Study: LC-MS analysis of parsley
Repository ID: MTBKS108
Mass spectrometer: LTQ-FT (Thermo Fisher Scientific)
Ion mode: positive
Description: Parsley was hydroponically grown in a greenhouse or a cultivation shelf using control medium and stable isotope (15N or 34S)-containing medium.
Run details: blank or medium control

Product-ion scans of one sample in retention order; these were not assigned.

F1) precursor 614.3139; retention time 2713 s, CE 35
293.1063	19
313.3096	16
329.8958	24
359.2412	16
382.3217	13
406.1697	21
487.5008	10
501.2932	7
509.4347	27
540.0117	47
568.1623	21
572.8079	17
576.0369	16
577.8860	29
593.8366	13
595.4058	35
596.1999	100
597.2116	57

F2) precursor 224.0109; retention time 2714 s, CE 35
152.0876	13
153.0877	12
154.0417	3
164.9689	2
166.9486	2
182.9465	100
200.8288	7
205.0480	5
206.0929	10
207.0161	24
208.0461	8

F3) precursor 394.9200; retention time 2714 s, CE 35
153.0925	10
173.1176	5
195.1348	10
215.0283	5
223.2188	6
282.2980	11
293.1640	15
295.3702	10
299.1167	9
309.2721	6
315.9562	15
319.2592	5
321.1179	8
323.1577	8
331.3301	17
335.0822	5
339.0539	31
349.4257	8
350.9021	12
351.8581	4
354.0607	11
359.1339	26
360.2765	6
366.1409	12
376.3363	29
377.3026	100
378.1848	12
386.0460	15

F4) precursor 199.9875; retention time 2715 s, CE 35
157.8420	3
158.8716	100

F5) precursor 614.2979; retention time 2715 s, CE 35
283.1879	9
366.9691	16
464.3912	5
486.8033	22
498.7672	22
529.7624	39
551.8804	4
567.8174	100
568.4322	8
571.6675	24
572.7977	13
578.4146	20
590.7280	25
595.7112	78
597.1119	90

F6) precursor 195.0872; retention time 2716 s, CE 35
89.0484	8
110.0901	4
133.0721	9
137.0676	2
138.0358	100
139.1673	2
151.0886	5
153.9552	10
162.9402	3
177.0371	15

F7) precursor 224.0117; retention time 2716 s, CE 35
152.0854	5
153.0618	10
165.0396	4
182.8792	100
200.7881	5
205.0933	4
207.1645	12
208.1605	5
213.0244	2

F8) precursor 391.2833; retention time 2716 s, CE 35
148.9163	100
149.9877	30
166.9775	18
167.9024	17
258.1339	3
260.7097	10
265.1546	14
273.9842	9
279.0747	20
280.0665	20
315.1511	4
322.7909	8
324.6852	5
343.3495	2
346.3237	3
347.1471	10
350.3159	4
351.0916	5
362.2656	6
363.8412	9
372.9227	6
374.2969	36
375.0314	33
379.9357	4

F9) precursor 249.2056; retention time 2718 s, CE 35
101.0257	3
114.9362	33
117.0452	10
172.9651	100
175.0235	5
207.9281	3
220.8259	3
231.1180	12

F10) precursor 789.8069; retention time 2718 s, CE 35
395.0369	8
640.9631	31
666.1265	26
675.1484	27
727.7345	100
743.5906	10
744.3134	14
753.6358	42
762.3897	97
763.8232	81
771.1959	35

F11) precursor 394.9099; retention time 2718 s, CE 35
132.9708	8
142.9699	8
159.1468	8
213.2631	13
221.1188	8
229.1839	9
265.0758	7
273.2285	5
275.2372	15
283.1976	7
292.0532	10
293.2063	26
315.8885	6
339.0435	10
348.0915	7
349.0703	7
351.9124	12
352.8231	25
358.2430	8
358.9131	10
364.2724	6
366.9667	6
368.7608	5
371.7945	13
377.3943	100
379.2833	7
380.1521	17
386.3731	11

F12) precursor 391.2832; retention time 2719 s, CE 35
113.1459	2
149.0079	100
149.9677	50
166.9810	23
167.9161	4
269.1169	2
278.7524	15
279.9900	35
287.3162	4
303.0334	5
304.2025	3
311.0315	8
329.2870	2
345.9326	7
347.0154	12
348.8737	11
351.0284	35
367.0219	3
369.0946	9
371.2383	10
371.9115	7
373.7494	11
374.9498	7
378.3181	3

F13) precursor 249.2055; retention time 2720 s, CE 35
114.8747	20
116.9883	10
172.9499	100
175.0097	7
191.0012	3
193.2197	4
202.9244	3
208.0325	3
231.1456	9

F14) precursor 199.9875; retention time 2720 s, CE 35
158.9631	100

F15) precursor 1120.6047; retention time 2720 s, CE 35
434.3281	39
778.2303	57
1056.0361	59
1064.7622	100
1085.5581	55
1095.3967	18
1101.7147	34
1102.7263	13

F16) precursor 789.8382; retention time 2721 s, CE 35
664.0883	100
707.0844	36
735.5770	7
738.3165	59
753.4924	16
761.5149	19
770.9191	57
771.8048	56

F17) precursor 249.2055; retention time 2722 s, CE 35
100.9325	6
114.8887	38
116.9627	18
133.1725	3
173.1289	100
174.8869	7
191.0739	3
193.0983	3
203.1384	5
208.0824	3
221.0029	4
231.0741	11
237.0333	3

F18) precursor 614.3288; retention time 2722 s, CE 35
282.1563	12
375.0591	36
383.2707	9
429.1066	7
503.4036	15
516.5138	15
523.0278	17
545.0609	23
552.6903	10
554.2557	18
567.8738	23
571.9412	21
573.2789	79
577.7122	41
580.2719	19
587.3600	9
589.3269	28
595.7164	100
597.0184	39
608.1475	47

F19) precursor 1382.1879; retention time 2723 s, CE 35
1272.4060	100

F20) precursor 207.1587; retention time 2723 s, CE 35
88.9057	16
101.0370	3
105.1306	3
107.1284	2
119.0027	2
133.0167	56
145.0118	27
146.9631	2
151.0983	100
163.0940	3
166.0017	6
179.1204	2
189.1115	14

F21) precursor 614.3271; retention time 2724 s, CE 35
229.1232	4
264.7143	16
273.7238	15
462.2874	7
485.5371	19
498.9629	23
521.2430	16
524.0099	10
531.1219	11
534.9721	6
540.8786	7
553.6333	9
559.0535	16
567.8357	20
568.9445	29
571.0029	10
573.0449	18
578.5670	16
585.6323	17
586.8743	12
588.6982	23
590.3820	12
594.0049	33
596.0130	100
597.1473	53
600.1085	22

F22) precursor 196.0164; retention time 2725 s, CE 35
88.9222	5
126.0780	2
132.9914	2
138.0206	100
139.0813	14
150.9014	2
151.9987	4
154.9403	71
163.0582	5
167.0613	3
167.9760	2
172.9096	2
177.1581	7
178.1333	5
184.2255	6

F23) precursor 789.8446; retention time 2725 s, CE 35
550.3246	19
567.3723	53
627.7519	39
662.7496	16
693.2563	42
699.5576	27
742.6691	21
743.9007	100
748.8424	33
768.6302	79
771.3035	75
772.0994	99

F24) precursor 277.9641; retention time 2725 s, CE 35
120.9253	3
148.0281	5
162.8504	2
167.0255	2
186.1984	2
191.1522	3
199.1738	2
200.0471	3
212.9590	5
216.9113	2
227.1956	2
231.2478	8
235.1621	76
236.9998	100
240.9968	4
251.2125	3
254.7918	4
257.0970	3
259.3045	38
260.1205	17
261.2685	4
272.2768	4

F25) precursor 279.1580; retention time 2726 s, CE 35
148.9742	40
166.9542	31
201.2054	6
204.9046	100
209.1396	4
233.1467	2
237.2261	7
238.0037	13
251.1124	4
258.2036	2
260.9773	16
262.8074	4

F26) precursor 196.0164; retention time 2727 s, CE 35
83.9800	2
138.0769	100
139.1051	13
151.1306	2
151.9227	11
154.9423	87
173.0330	5
178.0298	6

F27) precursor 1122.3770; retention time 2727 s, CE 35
555.2191	2
646.0430	6
658.3356	2
665.8685	9
677.9940	6
757.8745	3
768.5712	5
778.0266	19
790.2524	5
858.2366	7
870.6979	4
878.1559	8
890.0757	29
891.0807	10
970.1902	4
971.1971	3
990.0894	100
991.1919	35
1079.6979	3
1085.7432	2

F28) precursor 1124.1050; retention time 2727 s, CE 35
519.7803	25
892.5419	9
990.2979	13
991.1654	20
992.1777	100
1096.2648	7
1105.9563	17
1110.6973	17

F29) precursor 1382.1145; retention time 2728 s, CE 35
1271.6494	13
1324.6442	100
1336.3109	46
1346.2474	32

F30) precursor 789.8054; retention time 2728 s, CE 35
596.9966	49
598.5698	78
701.9301	76
705.9267	34
718.0110	24
743.2424	100
745.9615	33
758.8234	49
761.8831	28
763.0753	55
767.8292	92
770.4770	61
771.7656	12

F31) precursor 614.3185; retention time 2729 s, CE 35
466.8730	27
517.7311	88
526.1312	40
554.9573	47
567.2780	20
568.2719	35
569.8990	50
581.8918	84
589.7424	55
595.9402	100
596.5876	95
597.1920	82
607.2519	11

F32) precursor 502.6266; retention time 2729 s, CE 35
272.8677	7
414.1119	15
415.3434	24
427.9034	6
435.0247	15
440.3904	8
443.8185	8
457.0429	50
460.8819	47
462.0787	19
464.8579	5
466.3553	17
467.5543	10
484.0961	70
484.9884	100
485.9391	12
487.4438	9
500.5229	15

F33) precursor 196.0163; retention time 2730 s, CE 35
88.9198	4
110.0497	2
133.0390	3
138.0401	100
138.9863	12
150.9733	2
152.0068	6
155.0056	65
178.0544	5

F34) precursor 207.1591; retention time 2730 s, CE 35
88.9871	22
100.9306	3
106.8959	3
122.9534	3
133.0343	42
144.9792	29
149.1488	2
151.0283	100
161.0394	3
165.9852	8
189.0352	13
191.1049	3

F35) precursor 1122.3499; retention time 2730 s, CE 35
542.1247	2
634.2429	3
646.0975	2
678.0394	3
746.0697	3
758.3998	2
767.2814	2
778.0200	20
779.5720	3
790.2504	7
857.7352	3
878.0419	8
879.1619	21
890.1700	33
891.0656	7
990.2156	100
991.1646	14
1099.3748	3

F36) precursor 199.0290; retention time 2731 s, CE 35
67.0262	3
68.9740	10
71.0529	3
72.0463	5
79.0078	5
80.9705	9
81.9908	3
83.0507	23
86.0871	4
92.9490	13
95.0119	12
96.1311	3
96.9245	18
98.1302	3
100.0691	8
106.9568	12
109.1147	4
111.0713	10
114.1002	7
121.0932	13
125.0465	5
135.0761	3
139.0554	3
142.1835	2
157.9247	100
163.1354	5
180.1638	4
181.0886	5

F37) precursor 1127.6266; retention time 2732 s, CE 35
1051.2946	67
1081.6691	100
1088.4570	80
1100.2350	50
1109.4102	75

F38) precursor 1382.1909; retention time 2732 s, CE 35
859.7142	70
1274.6344	75
1354.9189	100

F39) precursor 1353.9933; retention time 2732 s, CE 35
1310.3521	100
1341.8314	76

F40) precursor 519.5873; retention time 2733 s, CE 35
226.2535	9
238.0822	6
281.1191	33
310.3775	7
343.3736	15
363.1117	19
385.1898	52
386.2871	22
420.9489	11
440.2619	29
444.9746	13
449.6985	9
457.1604	9
460.4515	8
473.3548	42
474.0074	30
478.1592	21
481.1660	52
484.0193	33
491.9385	28
492.9877	12
501.1701	85
502.4866	100
504.5285	45

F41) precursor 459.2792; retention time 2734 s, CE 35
133.0903	100
160.8816	5
175.1858	4
177.0920	73
218.9336	4
221.1155	42
225.0312	7
239.2647	15
265.0668	34
283.3066	16
285.2034	5
309.1876	42
327.3712	41
344.4170	6
352.8584	30
358.9701	7
371.3290	62
397.8562	6
399.6777	5
402.9609	7
415.3272	55
417.9708	22
422.9833	9
435.5056	5
439.1592	12
441.0711	62
442.3224	30
443.0872	7

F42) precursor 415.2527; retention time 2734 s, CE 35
131.0427	8
133.0789	100
174.7968	8
177.0056	91
189.0525	4
217.1580	4
221.1426	31
265.0706	37
277.0756	6
283.1582	8
285.1555	9
289.0473	4
302.2578	9
309.1419	21
327.2851	54
352.9894	9
354.6531	8
356.1090	10
371.2940	35
373.2245	15
374.9368	6
379.2643	12
386.9722	8
392.3063	6
397.3295	61
398.1414	8
406.1224	13
406.8368	14

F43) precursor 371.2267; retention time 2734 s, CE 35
128.9043	9
133.0232	100
147.0296	4
163.0733	4
177.0281	75
179.2046	7
221.1258	19
221.7974	4
222.9799	4
226.8081	4
241.0515	17
255.0681	6
259.2010	9
265.1083	18
283.1191	40
283.7936	6
308.1111	5
309.3308	10
317.3891	4
324.9266	10
327.2798	52
329.9119	14
335.3012	11
348.1881	6
352.2838	35
353.1653	98
353.8460	4
354.8664	8

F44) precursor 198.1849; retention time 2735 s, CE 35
66.9130	16
68.9824	45
70.9545	10
72.0247	19
79.0493	25
80.9699	47
83.0671	100
85.0019	7
86.0566	18
93.0765	41
94.9736	58
97.0475	96
107.0618	73
109.0720	15
111.0470	53
114.1187	31
121.1244	56
123.0404	15
124.0837	10
125.1467	21
128.0943	28
135.1591	16
138.1296	7
142.0345	9
156.8199	95
163.1057	20
180.1104	37
181.0494	16

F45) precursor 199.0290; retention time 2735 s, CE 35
67.0488	3
68.9372	7
72.0661	4
78.9790	5
81.0529	10
83.0313	17
85.0325	2
86.0907	5
93.1058	9
94.9940	7
96.1129	3
97.0884	18
100.0676	7
107.0268	10
109.1191	2
111.0584	11
114.0171	5
121.0654	10
123.1087	2
125.1213	3
128.0526	5
135.0889	3
139.0666	3
156.0938	3
157.9146	100
163.1764	2
171.0188	4
181.1698	7

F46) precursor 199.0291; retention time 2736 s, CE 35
67.0281	4
69.0684	10
72.0830	4
79.0606	6
80.9040	13
81.9448	3
83.0098	24
85.9949	5
92.9472	9
95.0947	13
96.0079	3
96.9999	24
98.0316	3
100.0845	8
106.9524	15
111.0293	9
113.9561	8
121.0015	13
124.9754	5
128.1070	7
135.0399	3
138.1095	3
139.1255	3
156.0472	4
157.8940	100
163.1102	3
171.1243	4
181.2106	6

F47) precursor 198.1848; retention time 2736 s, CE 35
67.0462	19
68.9454	45
71.0473	8
71.9315	19
79.0123	14
81.0160	45
82.9606	85
84.9889	8
85.9714	21
93.0262	36
95.0651	37
96.9599	100
100.0478	28
106.9419	53
108.9720	14
111.0093	25
114.0600	30
121.0657	53
123.1409	10
125.0949	19
128.0950	30
138.0693	9
157.0457	42
163.1854	15
170.0256	8
177.1640	8
180.1110	33
180.9400	8

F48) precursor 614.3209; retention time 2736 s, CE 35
307.2322	12
361.9332	42
391.2454	38
415.1654	7
422.1365	18
468.9309	6
472.9025	6
473.5703	8
477.5329	6
498.9727	14
509.1232	8
513.9406	26
518.1823	3
541.1358	28
557.7048	6
568.0594	56
569.4561	11
571.2947	39
577.9019	4
581.6270	9
586.6533	6
590.8527	37
593.5801	4
595.8944	100
596.7946	21
607.0706	9

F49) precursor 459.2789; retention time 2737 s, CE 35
133.0295	57
160.1599	5
174.9465	14
176.1068	6
177.0550	44
220.9971	34
239.1511	15
265.1562	12
283.1763	10
303.2806	12
309.3270	72
351.6718	5
353.0954	21
358.0271	6
358.8852	7
371.2583	24
375.0220	7
387.2261	7
412.4678	9
413.1043	5
415.3283	74
418.2380	21
427.3319	13
429.3273	5
440.1637	20
441.2289	100
442.1906	27
451.2437	20

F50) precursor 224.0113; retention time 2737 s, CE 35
152.0683	8
153.1006	7
165.1766	2
178.0674	4
179.0705	2
179.9187	2
182.9522	100
195.1160	3
196.0953	4
200.9082	4
205.0658	4
206.0354	2
207.1211	22
208.1667	6
210.1415	2

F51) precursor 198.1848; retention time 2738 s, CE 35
66.9933	14
69.0269	46
71.0146	8
71.9924	15
78.9745	21
81.0258	41
82.9430	86
86.0273	15
92.9854	42
95.0673	53
97.0734	100
107.0099	50
109.1080	9
110.0870	7
111.0260	34
114.0030	25
121.0103	48
123.0424	6
124.0352	13
125.0981	16
128.0873	33
135.0594	15
139.1257	6
142.0625	9
156.9088	39
163.1597	16
179.9311	33
181.1232	9
